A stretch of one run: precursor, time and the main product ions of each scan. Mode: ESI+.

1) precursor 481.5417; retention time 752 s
strong (>30%): 355.1848 357.2157
medium (5-30%): 356.0873 452.3361
weak (<5%): 463.2044

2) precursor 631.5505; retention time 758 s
strong (>30%): 423.1982
medium (5-30%): 231.0705 326.1730 327.1817 391.1845 395.2281 424.2135 441.1798 599.2289 600.2048 603.3117
weak (<5%): 199.0734 230.1507 397.2514 455.2553

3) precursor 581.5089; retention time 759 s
strong (>30%): 245.1360 277.0742 517.2012 518.1891 549.1530
medium (5-30%): 203.0217 207.1327 221.0706 239.0071 273.0372 299.0643 313.0873 340.8330 341.1748 373.2073 402.2016 409.1299 473.1769 474.2044 474.3677 487.1781 489.1908 490.2469 499.1582 519.1351 548.2252 550.2092 564.2652

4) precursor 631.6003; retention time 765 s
strong (>30%): 423.1787
medium (5-30%): 199.0222 326.1262 327.1258 391.2126 395.2430 424.1915 425.2136 441.1756 599.2117 603.2272 604.2428
weak (<5%): 230.0787 230.8949 328.0234 397.2711 455.2401 491.0742

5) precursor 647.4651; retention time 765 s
strong (>30%): 439.1693 457.2111
medium (5-30%): 327.1406 343.1314 411.2099 413.2128 440.1704 441.1785 613.2316 615.2003 616.2384 619.2853
weak (<5%): 247.0187 458.1493 471.2046 614.2526

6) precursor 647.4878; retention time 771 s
strong (>30%): 439.2040 615.2341
medium (5-30%): 327.1841 343.1221 413.2829 440.1942 441.2155 457.2133 458.1455 471.1965 616.2510 619.2474
weak (<5%): 247.0780 326.1835 411.2572 423.2080 571.1758 603.3327 614.2283 617.2680

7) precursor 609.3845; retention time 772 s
strong (>30%): 273.1252 305.1012 359.1799 545.2086 546.2260 577.2167
medium (5-30%): 203.0362 299.1135 306.1079 313.1982 327.1274 345.1301 357.1953 369.1701 370.0607 393.1682 499.2281 501.2525 517.1810 518.2783 527.2622 544.2060 559.2650 560.2052 575.2470 576.2776 578.2078 591.2773

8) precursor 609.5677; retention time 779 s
strong (>30%): 273.1464 305.1419 359.2247 545.2117 546.1981 577.2317
medium (5-30%): 203.0580 221.1021 274.2280 291.1736 306.1577 327.1829 345.2506 345.7025 360.1784 369.2328 370.1939 499.3134 501.2938 517.2023 518.2444 527.2211 528.2429 559.3029 578.1786
weak (<5%): 328.2078 341.2645 401.2024

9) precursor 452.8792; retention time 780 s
strong (>30%): 309.1415 312.3576 411.1674
medium (5-30%): 295.1239 310.3828 311.1780 325.1415 410.2110 413.2238 431.4390 433.2249 434.1163 434.8289 435.3344
weak (<5%): 225.0599 253.0667 281.1813 297.1018 393.2367 430.7994 431.8921 432.1371 432.4262 432.9199 436.3825 444.2707 448.9047 451.3374

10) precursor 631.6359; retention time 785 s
strong (>30%): 423.2096
medium (5-30%): 391.1347 424.1967 441.2466 599.2089 600.2336
weak (<5%): 231.0634 327.0939 379.1852 395.2504 442.2056 455.2146 603.3188 604.3405

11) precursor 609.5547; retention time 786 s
strong (>30%): 273.0853 305.1352 359.1805 527.2935 545.2101 546.2007 577.2352
medium (5-30%): 203.0286 207.0467 231.1530 306.1299 309.1567 327.1756 328.2206 344.7827 345.1932 345.7335 346.3259 360.2230 369.1580 499.2366 500.2943 517.2603 528.1810 546.3378 559.1068 563.2104 578.2280

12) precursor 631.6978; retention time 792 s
strong (>30%): 423.2224
medium (5-30%): 231.0626 327.1107 391.1229 424.1980 441.2023 599.1964 600.1926
weak (<5%): 326.1085 379.1015 425.2482 442.2250 455.1637

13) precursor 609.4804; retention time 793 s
strong (>30%): 273.1199 305.1591 327.1180 359.1518 545.2085 577.2196
medium (5-30%): 177.0927 203.0444 221.0261 272.7719 274.0904 306.1119 309.2277 328.1194 343.1791 345.1354 360.0067 369.1469 401.1518 499.2784 501.2780 517.1976 527.2498 528.2689 545.8260 546.2683 559.2452 578.2291

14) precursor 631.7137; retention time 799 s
strong (>30%): 423.2070 441.1997
medium (5-30%): 199.0486 231.0974 327.1202 391.1641 424.1782 425.1741 442.2193 455.2055 599.2344 600.2181 603.2709
weak (<5%): 379.2035

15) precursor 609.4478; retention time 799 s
strong (>30%): 305.1544 545.2092 577.1910
medium (5-30%): 273.1401 327.1646 345.1419 359.1813 369.2175 370.1436 517.2571 527.2806 546.1799 547.1328 559.1732 560.2106 577.8658 578.1650
weak (<5%): 175.0848 203.0966 271.1019 306.2163 360.1696 373.0926 401.1735 501.2560 518.1451 547.3623 576.7180

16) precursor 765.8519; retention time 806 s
strong (>30%): 482.4068 487.1474 558.2348 597.2946 605.3610
medium (5-30%): 327.2128 369.2000 419.2008 437.2804 457.1837 462.2632 483.4587 488.1722 500.5009 501.3701 537.2477 540.2014 569.3156 598.3226 705.5236 719.2780 733.3268 734.2809 737.4666 746.3690 747.3971 749.3460 763.5504

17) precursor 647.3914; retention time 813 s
strong (>30%): 327.1625 439.2139 441.2483 527.3628 615.1442
medium (5-30%): 313.0832 326.1858 329.1548 343.0941 349.2299 437.1611 440.2321 442.3138 457.2204 467.2770 511.2572 528.3781 567.3062 591.3243 592.4246 601.2887 610.3903 611.4059 616.2642 619.1566 627.3904 629.3229 645.3389

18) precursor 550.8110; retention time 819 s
strong (>30%): 294.2792
medium (5-30%): 282.1932 295.2526 300.3032 532.5253
weak (<5%): 223.0682 301.2932 533.2593

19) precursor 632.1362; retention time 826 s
strong (>30%): 423.1758 424.2201
medium (5-30%): 199.0322 231.0294 327.1241 335.2216 379.2155 381.1857 425.2087 441.2333 442.2234 443.2417 599.2294 600.2813
weak (<5%): 191.1383 214.9824 229.0799 391.1742 397.2736 455.2598 601.2504

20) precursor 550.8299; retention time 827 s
strong (>30%): 294.2587
medium (5-30%): 282.3000 283.1046 295.2852 296.2970 300.2990 313.1978 507.3468 532.5070 533.2467
weak (<5%): 265.2333 357.2576 463.2729 513.3004 514.2935

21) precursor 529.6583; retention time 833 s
strong (>30%): 360.3188 405.4610 483.3716 484.1906 485.2308 487.2621 510.4730 511.2342
medium (5-30%): 189.0869 250.8667 271.2394 273.3098 315.1086 321.2354 343.1226 349.1249 361.1912 375.2999 381.2648 417.1180 418.3347 419.2738 453.1467 484.9427 485.7176 488.8496 489.1788 497.2684

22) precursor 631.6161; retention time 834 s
strong (>30%): 423.1905 599.2520
medium (5-30%): 231.0486 303.1923 327.1444 328.1303 333.2695 335.1638 424.1634 425.1630 441.1900 455.1439 527.3267 587.2328 600.1769
weak (<5%): 199.1091 329.1584 379.2144 384.2408 442.0158 443.0273 457.3279 501.2744 545.3356 572.3911 584.6467 601.3167 614.4999

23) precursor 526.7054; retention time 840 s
strong (>30%): 270.2701
medium (5-30%): 271.2611 282.2344 300.2977 301.2402 508.4630

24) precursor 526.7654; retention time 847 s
strong (>30%): 270.2650
medium (5-30%): 271.2585 300.2479 327.1397 508.4439
weak (<5%): 301.2957 467.3345 509.5502

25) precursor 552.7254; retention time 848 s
strong (>30%): 296.2892
medium (5-30%): 297.2548 300.2638 477.3441 478.3865 534.5192 535.3273
weak (<5%): 282.2310 301.2092 535.0529

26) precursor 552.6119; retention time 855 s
strong (>30%): 296.3003 297.3065
medium (5-30%): 300.2753 477.4043 478.3200 507.3257 534.1824 534.4766 535.2643 535.4571 536.3550 542.6246
weak (<5%): 282.1770 284.3031 298.2339 301.2365 436.1642 451.6831 493.2945 513.1727 534.8616

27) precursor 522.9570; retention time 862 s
strong (>30%): 270.3188 298.3288
medium (5-30%): 299.3065
weak (<5%): 268.2845 296.3422

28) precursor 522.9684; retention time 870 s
strong (>30%): 270.3059 298.3516 479.1895
medium (5-30%): 191.0418 255.1423 271.2728 296.3182 297.1070 299.2572 347.1539 373.2878 374.2189 375.2110 417.2665 419.2995 465.3592 477.2362 478.7130 505.3939 506.2357
weak (<5%): 268.2523 393.3885 407.2391 437.4280 447.3102 461.3293 478.3289 504.2730

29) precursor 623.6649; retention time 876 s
strong (>30%): 343.1357
medium (5-30%): 273.1161 327.1503 344.1016 345.1042 415.2392 595.3724 605.2914
weak (<5%): 274.1349 591.2968 606.3553

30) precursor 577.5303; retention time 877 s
strong (>30%): 299.1289
medium (5-30%): 300.1078 327.1152
weak (<5%): 297.0599 301.0912 374.1971 405.2111 517.2306 533.3505 547.3466 558.3718 559.2646

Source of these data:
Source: Fungi
MS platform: amaZon X
Preparation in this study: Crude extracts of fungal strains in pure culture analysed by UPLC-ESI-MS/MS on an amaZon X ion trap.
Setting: root endosphere isolate
Material: crude extract of pure fungal culture
Method: UPLC-ESI-MS/MS, amaZon X
Title: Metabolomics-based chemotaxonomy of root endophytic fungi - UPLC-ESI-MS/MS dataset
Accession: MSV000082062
